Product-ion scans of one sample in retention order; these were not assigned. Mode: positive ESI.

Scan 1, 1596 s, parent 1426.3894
n	mass	norm. int. (%)
1	1393.319	5
2	505.098	13
3	504.079	21
4	502.975	37
5	431.027	32
6	430.050	44
7	429.056	100
8	416.072	6
9	415.010	6
10	357.155	12
11	356.111	20
12	354.997	71
13	343.062	7
14	342.081	14
15	340.987	32
16	326.973	9
17	325.892	10
18	324.965	26

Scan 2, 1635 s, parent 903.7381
n	mass	norm. int. (%)
1	903.730	100
2	886.766	3
3	885.783	5
4	647.488	2
5	625.500	10
6	624.471	5
7	623.490	65
8	622.499	5
9	621.485	56
10	605.544	1
11	604.523	2
12	603.544	3
13	602.550	2
14	601.514	7
15	600.534	1
16	599.507	5
17	597.483	2

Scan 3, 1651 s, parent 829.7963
n	mass	norm. int. (%)
1	570.547	100
2	523.472	44
3	299.258	2
4	272.297	8
5	225.221	11
6	135.117	3
7	123.117	3
8	109.101	5
9	95.085	7

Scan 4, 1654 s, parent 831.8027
n	mass	norm. int. (%)
1	575.505	5
2	572.554	100
3	571.551	79
4	570.549	23
5	549.481	3
6	525.479	42
7	524.476	39
8	523.471	14
9	501.468	2
10	273.299	4
11	272.297	5
12	226.225	4
13	225.221	6
14	135.117	2
15	123.117	3
16	121.101	2
17	109.101	4
18	95.085	5

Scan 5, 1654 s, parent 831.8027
n	mass	norm. int. (%)
1	814.770	9
2	813.747	2
3	603.516	6
4	577.480	3
5	575.482	9
6	572.546	100
7	571.581	91
8	570.592	25
9	549.493	7
10	525.483	33
11	524.516	34
12	523.501	12

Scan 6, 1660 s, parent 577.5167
n	mass	norm. int. (%)
1	577.513	100
2	503.491	10
3	502.454	8
4	321.279	15
5	320.272	20
6	319.241	14
7	313.287	25
8	265.253	83
9	264.254	10
10	263.215	12
11	247.219	20
12	239.218	40
13	163.091	7
14	151.055	7
15	149.071	8
16	137.042	7
17	135.037	12
18	123.073	8

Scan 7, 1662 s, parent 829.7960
n	mass	norm. int. (%)
1	570.548	100
2	523.472	45
3	299.259	2
4	272.297	7
5	254.287	2
6	225.221	10
7	135.117	2
8	123.117	4
9	121.101	2
10	109.101	5
11	95.085	6

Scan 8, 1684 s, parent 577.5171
n	mass	norm. int. (%)
1	521.418	3
2	503.508	12
3	321.285	16
4	313.307	21
5	265.272	100
6	247.254	24
7	239.203	45
8	221.228	5
9	177.130	3
10	165.134	6
11	163.113	5
12	151.113	7
13	149.122	7
14	137.064	6
15	135.061	11
16	125.094	2
17	123.075	7
18	121.042	4

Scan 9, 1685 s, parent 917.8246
n	mass	norm. int. (%)
1	900.757	100
2	899.811	66
3	887.026	30
4	882.993	48
5	873.590	42
6	671.708	30
7	643.682	54
8	619.563	53
9	618.556	45
10	617.920	94
11	604.616	42
12	602.613	53
13	601.573	34
14	594.772	31
15	593.573	33
16	567.492	34
17	542.922	48
18	463.445	33

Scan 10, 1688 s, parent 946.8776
n	mass	norm. int. (%)
1	946.871	100
2	937.397	19
3	929.745	26
4	928.809	60
5	919.767	12
6	911.996	12
7	886.642	23
8	865.758	11
9	830.601	11
10	781.426	13
11	771.114	12
12	676.644	15
13	665.473	16
14	631.579	15
15	604.857	10
16	577.689	36
17	551.497	24
18	367.168	12

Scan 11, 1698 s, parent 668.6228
n	mass	norm. int. (%)
1	651.636	9
2	650.628	4
3	371.245	61
4	370.260	100
5	369.266	47
6	235.167	2

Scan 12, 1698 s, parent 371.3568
n	mass	norm. int. (%)
1	289.259	57
2	288.289	62
3	274.232	48
4	261.305	53
5	260.219	68
6	259.206	56
7	258.222	53
8	245.216	62
9	244.202	100
10	243.188	46
11	234.208	47
12	230.198	40
13	216.134	53
14	204.156	43
15	190.157	49
16	162.077	55
17	161.086	43
18	135.059	39

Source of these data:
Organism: Homo sapiens
Acquired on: LTQ Velos ETD
Method: LC-MS/MS lipidomics positive mode
Material: blood plasma
Clinical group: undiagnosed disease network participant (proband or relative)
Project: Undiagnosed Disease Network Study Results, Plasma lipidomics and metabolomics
